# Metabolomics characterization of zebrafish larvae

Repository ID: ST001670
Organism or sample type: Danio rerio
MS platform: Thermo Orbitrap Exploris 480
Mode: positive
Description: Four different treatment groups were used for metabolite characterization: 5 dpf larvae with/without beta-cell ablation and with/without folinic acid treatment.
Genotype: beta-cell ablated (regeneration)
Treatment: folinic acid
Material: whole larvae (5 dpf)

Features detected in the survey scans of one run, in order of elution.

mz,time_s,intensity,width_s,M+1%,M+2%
140.002,64,3.8e5,4,-,-
170.096,65,2.0e5,18,-,-
203.121,65,1.6e5,3,-,-
215.070,65,9.1e4,5,-,-
170.081,65,9.0e4,8,-,-
85.076,66,8.1e5,3,-,-
99.055,66,1.5e5,3,-,-
83.060,66,1.0e5,46,-,-
152.057,67,3.9e5,41,-,-
175.090,67,1.7e5,88,11,-
708.513,67,1.2e5,20,52,15
322.186,67,1.0e5,11,15,-
501.359,67,9.9e4,41,-,-
315.253,67,9.5e4,7,-,-
479.346,67,9.3e4,17,-,-
163.133,67,2.1e5,37,-,-
118.086,68,6.1e5,8,-,-
98.071,70,4.0e5,2,-,-
159.113,70,1.3e5,50,9,-
103.087,70,8.7e4,3,-,-
118.086,73,6.5e5,4,-,-
124.087,74,7.2e5,4,-,-
246.206,74,5.3e5,44,14,-
98.071,74,4.9e5,4,-,-
268.104,74,2.1e5,50,-,-
332.331,74,1.6e5,56,-,-
346.332,74,1.4e5,51,21,-
252.109,74,1.3e5,45,11,-
778.568,74,1.1e5,25,51,-
822.594,74,1.0e5,44,49,-
230.140,74,9.7e4,41,13,-
734.541,74,9.2e4,44,50,-
82.053,75,2.5e5,11,-,-
158.096,76,2.4e5,77,-,-
174.128,76,1.7e5,267,-,-
101.071,82,2.6e5,23,-,-
103.087,82,1.2e5,3,-,-
118.086,82,6.0e5,10,-,-
162.907,85,9.1e4,39,-,-
89.107,86,2.0e5,42,-,-
82.053,87,2.7e5,12,-,-
85.076,92,6.1e5,10,-,-
98.071,92,3.3e5,3,4,-
118.086,93,5.7e5,8,-,-
124.087,95,8.7e5,3,6,-
82.053,96,2.8e5,16,-,-
118.086,99,6.8e5,8,6,-
231.006,99,1.0e5,37,-,-
124.087,100,6.9e5,4,-,-
124.087,104,8.9e5,3,-,-
98.071,104,6.1e5,3,-,-
85.076,104,4.4e5,3,-,-
242.981,105,4.4e5,5,7,4
315.124,105,9.4e4,6,-,-
289.133,106,9.9e4,6,-,-
448.107,107,2.0e5,4,16,-
668.099,107,1.2e5,4,31,17
141.042,107,9.7e4,6,-,-
663.144,108,6.8e5,4,26,15
118.086,108,6.1e5,27,-,-
238.026,108,3.1e5,6,7,4
491.292,108,1.6e5,5,28,-
878.180,108,1.5e5,4,34,24
220.999,108,1.5e5,6,-,-
302.128,108,1.3e5,5,-,-
445.368,108,1.2e5,5,-,-
446.375,109,1.2e5,4,-,-
492.324,109,9.9e4,5,27,-
475.297,109,9.6e4,6,34,-
483.091,110,1.9e5,6,29,9
427.357,110,1.2e5,6,-,-
344.226,111,1.7e5,4,18,-
330.210,111,1.5e5,4,17,-
428.364,111,1.2e5,5,-,-
416.268,111,3.0e5,5,21,-
285.081,111,3.0e5,7,16,-
182.081,111,2.0e5,6,13,-
153.048,111,1.9e5,5,-,-
336.311,111,1.8e5,5,20,-
319.284,111,1.7e5,5,19,-
250.032,111,1.6e5,5,-,-
233.005,111,1.3e5,5,-,-
287.096,112,5.1e5,6,14,4
318.054,112,4.0e5,5,14,-
460.294,112,3.5e5,6,26,-
341.178,112,2.4e5,5,18,-
444.299,112,1.7e5,6,21,-
380.337,112,1.3e5,6,21,-
301.118,112,1.3e5,6,-,-
363.311,112,1.1e5,5,20,-
307.039,112,1.1e5,6,-,-
364.342,112,1.0e5,6,23,-
294.043,113,3.5e5,5,15,-
504.322,113,3.0e5,9,26,-
344.189,113,2.6e5,6,15,-
488.325,113,2.6e5,6,26,-
532.353,113,2.2e5,9,27,-
327.163,113,2.2e5,5,16,-
424.364,113,1.4e5,6,27,-
408.369,113,1.2e5,6,25,-
245.048,113,8.8e4,8,-,-
511.345,114,5.4e5,5,29,6
528.372,114,3.9e5,6,34,-
860.571,114,2.9e5,7,54,25
468.390,114,1.8e5,5,25,-
496.421,114,1.4e5,6,30,-
458.234,114,1.3e5,6,29,-
452.395,114,1.3e5,6,31,-
309.054,114,1.3e5,6,-,-
576.378,114,1.1e5,6,28,-
548.346,114,1.1e5,4,34,-
546.367,114,9.0e4,6,-,-
453.278,114,6.7e5,5,26,-
311.237,114,9.9e4,8,23,-
427.263,115,4.1e5,6,26,-
431.294,115,1.2e5,6,30,-
540.447,115,1.1e5,8,28,-
438.267,115,1.1e5,8,34,-
512.416,115,9.0e4,8,35,-
432.219,115,8.7e4,8,-,-
620.404,115,8.6e4,8,27,-
545.400,115,8.6e4,4,-,-
360.221,116,5.4e5,8,20,-
362.236,116,5.4e5,7,18,-
364.252,116,4.2e5,6,18,-
350.236,116,3.5e5,7,20,-
388.252,116,3.1e5,7,20,-
526.320,116,2.6e5,6,40,-
420.314,116,2.4e5,7,29,-
380.189,116,1.9e5,8,-,-
386.236,116,1.3e5,7,-,-
378.267,116,1.2e5,6,-,-
554.463,116,8.6e4,8,-,-
664.429,116,8.3e4,5,32,-
358.205,116,4.2e5,10,-,-
384.220,116,2.8e5,6,23,-
812.571,117,1.6e5,7,45,-
337.225,117,1.5e5,6,-,-
373.215,117,1.2e5,6,25,-
124.087,118,4.9e5,3,-,-
98.071,118,3.5e5,4,-,-
429.373,119,8.6e5,11,-,-
348.221,119,7.1e5,6,14,-
456.242,119,7.1e5,5,28,-
492.311,119,7.0e5,4,32,-
434.236,119,6.7e5,4,26,-
224.092,119,6.3e5,5,12,-
524.305,119,6.1e5,6,40,-
271.119,119,5.9e5,3,16,-
408.220,119,5.7e5,5,24,-
426.231,119,5.7e5,5,25,-
412.252,119,5.6e5,6,22,-
788.571,119,5.6e5,8,42,17
165.091,119,5.3e5,9,-,-
460.237,119,5.1e5,3,21,-
378.231,119,4.6e5,10,20,-
406.262,119,4.2e5,6,20,-
392.247,119,3.9e5,6,17,-
318.173,119,3.8e5,5,16,-
867.517,119,3.8e5,6,52,18
346.169,119,3.4e5,3,-,-
390.268,119,3.4e5,8,23,-
330.137,119,3.3e5,4,-,-
348.111,119,3.3e5,3,-,-
849.507,119,3.3e5,4,62,18
328.158,119,3.2e5,4,18,-
814.586,119,3.2e5,8,55,-
304.158,119,3.1e5,5,18,-
382.205,119,3.1e5,7,-,-
452.247,119,3.0e5,3,24,-
436.309,119,2.7e5,4,-,-
394.168,119,2.3e5,6,18,-
344.153,119,2.3e5,4,-,-
454.262,119,2.2e5,4,26,-
430.263,119,2.1e5,5,-,-
418.299,119,2.1e5,5,-,-
420.278,119,2.1e5,6,-,-
368.153,119,2.0e5,4,-,-
342.191,119,2.0e5,3,-,-
428.247,119,1.9e5,6,-,-
342.137,119,1.8e5,3,-,-
400.215,119,1.8e5,8,-,-
271.054,119,1.7e5,3,-,-
433.332,119,1.7e5,3,-,-
404.283,119,1.6e5,3,-,-
434.293,119,1.6e5,6,-,-
477.263,119,1.6e5,4,28,-
404.247,119,1.5e5,6,-,-
424.215,119,1.5e5,13,-,-
817.652,119,1.4e5,31,26,-
455.346,119,1.4e5,3,36,-
363.159,119,1.4e5,6,-,-
708.614,119,1.4e5,6,50,-
337.143,119,1.3e5,25,-,-
396.184,119,1.3e5,8,-,-
462.353,119,1.3e5,3,35,-
295.190,119,1.3e5,4,-,-
165.127,119,1.2e5,4,-,-
378.172,119,1.2e5,6,-,-
663.455,119,1.2e5,19,-,-
